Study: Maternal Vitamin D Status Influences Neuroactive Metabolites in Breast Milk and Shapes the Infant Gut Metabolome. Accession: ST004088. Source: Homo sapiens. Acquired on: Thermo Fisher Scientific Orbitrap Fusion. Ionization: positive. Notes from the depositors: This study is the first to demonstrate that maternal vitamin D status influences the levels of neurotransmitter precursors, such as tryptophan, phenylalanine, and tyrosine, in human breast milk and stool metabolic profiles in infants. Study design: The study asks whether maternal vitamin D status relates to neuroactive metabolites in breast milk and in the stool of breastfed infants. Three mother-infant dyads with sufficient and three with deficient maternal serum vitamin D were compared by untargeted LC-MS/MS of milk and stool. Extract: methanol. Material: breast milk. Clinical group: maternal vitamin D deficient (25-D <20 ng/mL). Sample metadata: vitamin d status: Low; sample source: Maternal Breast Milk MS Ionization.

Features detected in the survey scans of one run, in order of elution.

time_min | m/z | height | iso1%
21.53 | 189.127 | 1.6e4 | -
21.53 | 229.086 | 9.5e4 | 15
21.56 | 227.201 | 2.4e4 | -
21.56 | 112.520 | 1.2e4 | -
21.57 | 354.285 | 2.6e4 | -
21.59 | 371.367 | 1.7e4 | -
21.61 | 371.361 | 1.3e4 | -
21.61 | 543.285 | 3.7e4 | -
21.62 | 371.300 | 7.3e4 | 27
21.63 | 147.065 | 9.9e4 | -
21.64 | 371.348 | 1.6e4 | -
21.64 | 371.287 | 1.5e4 | 41
21.66 | 371.403 | 1.3e4 | -
21.67 | 544.287 | 1.3e4 | -
21.68 | 112.967 | 2.5e4 | -
21.69 | 197.154 | 2.7e4 | -
21.71 | 253.180 | 4.4e4 | -
21.71 | 113.017 | 2.3e4 | -
21.71 | 615.342 | 1.8e4 | -
21.71 | 371.293 | 1.6e4 | -
21.72 | 201.127 | 1.5e4 | -
21.73 | 112.520 | 1.2e4 | -
21.74 | 399.358 | 1.6e4 | -
21.75 | 520.339 | 3.3e4 | 30
21.75 | 371.265 | 1.5e4 | -
21.78 | 371.350 | 1.3e4 | -
21.80 | 317.268 | 1.3e4 | -
21.81 | 301.237 | 2.1e4 | -
21.82 | 281.247 | 2.8e4 | -
21.82 | 369.319 | 1.6e4 | -
21.84 | 285.102 | 5.8e4 | 15
21.84 | 299.258 | 5.6e4 | 19
21.84 | 311.102 | 2.1e4 | -
21.85 | 165.983 | 3.0e4 | -
21.86 | 176.952 | 2.1e4 | -
21.86 | 437.242 | 2.9e4 | 28
21.87 | 176.954 | 1.8e4 | -
21.87 | 140.962 | 1.4e4 | -
21.87 | 293.154 | 1.2e4 | -
21.87 | 371.370 | 1.2e4 | -
21.87 | 481.267 | 1.2e4 | -
21.88 | 417.377 | 4.9e4 | 14
21.88 | 389.345 | 3.5e4 | -
21.88 | 354.124 | 2.8e4 | -
21.88 | 437.312 | 1.9e4 | -
21.88 | 298.133 | 1.7e4 | -
21.88 | 119.014 | 1.3e4 | -
21.88 | 409.280 | 1.2e4 | -
21.89 | 411.051 | 2.3e4 | -
21.89 | 315.119 | 1.7e4 | -
21.89 | 140.996 | 1.7e4 | -
21.90 | 174.957 | 7.3e4 | -
21.90 | 392.254 | 4.2e4 | -
21.90 | 480.264 | 3.4e4 | -
21.90 | 181.988 | 2.4e4 | -
21.90 | 125.986 | 2.2e4 | -
21.90 | 126.972 | 2.1e4 | -
21.90 | 414.236 | 1.2e4 | -
21.90 | 167.013 | 3.0e4 | -
21.90 | 295.227 | 2.4e4 | 18
21.90 | 356.137 | 1.9e4 | -
21.90 | 326.129 | 1.4e4 | -
21.91 | 171.959 | 1.2e4 | -
21.92 | 371.301 | 9.0e4 | 26
21.93 | 186.981 | 5.0e4 | -
21.93 | 195.993 | 2.8e4 | -
21.93 | 309.126 | 2.8e4 | -
21.93 | 371.285 | 1.5e4 | -
21.93 | 173.154 | 1.4e4 | -
21.94 | 223.988 | 6.7e4 | -
21.94 | 219.195 | 4.9e4 | -
21.94 | 597.386 | 1.7e4 | -
21.96 | 444.404 | 1.2e4 | -
21.97 | 236.222 | 1.3e4 | -
21.99 | 371.262 | 1.6e4 | -
22.03 | 371.300 | 7.1e4 | -
22.03 | 371.352 | 1.2e4 | -
22.06 | 371.301 | 8.6e4 | -
22.07 | 371.366 | 2.1e4 | -
22.09 | 372.304 | 2.0e4 | -
22.10 | 251.128 | 1.7e4 | -
22.10 | 294.214 | 1.6e4 | -
22.11 | 200.201 | 2.8e4 | -
22.11 | 286.931 | 1.4e4 | -
22.11 | 177.055 | 1.2e4 | -
22.12 | 311.222 | 4.7e4 | -
22.13 | 293.211 | 7.4e4 | -
22.13 | 285.932 | 2.2e4 | -
22.13 | 371.291 | 2.2e4 | -
22.13 | 284.934 | 2.2e4 | -
22.13 | 543.983 | 1.5e4 | -
22.13 | 432.885 | 1.3e4 | -
22.13 | 283.935 | 1.2e4 | -
22.16 | 297.147 | 1.5e4 | -
22.16 | 371.345 | 1.5e4 | -
22.16 | 112.520 | 1.3e4 | -
22.16 | 371.301 | 7.6e4 | -
22.16 | 211.169 | 3.0e4 | -
22.16 | 430.888 | 1.5e4 | -
22.16 | 516.237 | 1.3e4 | -
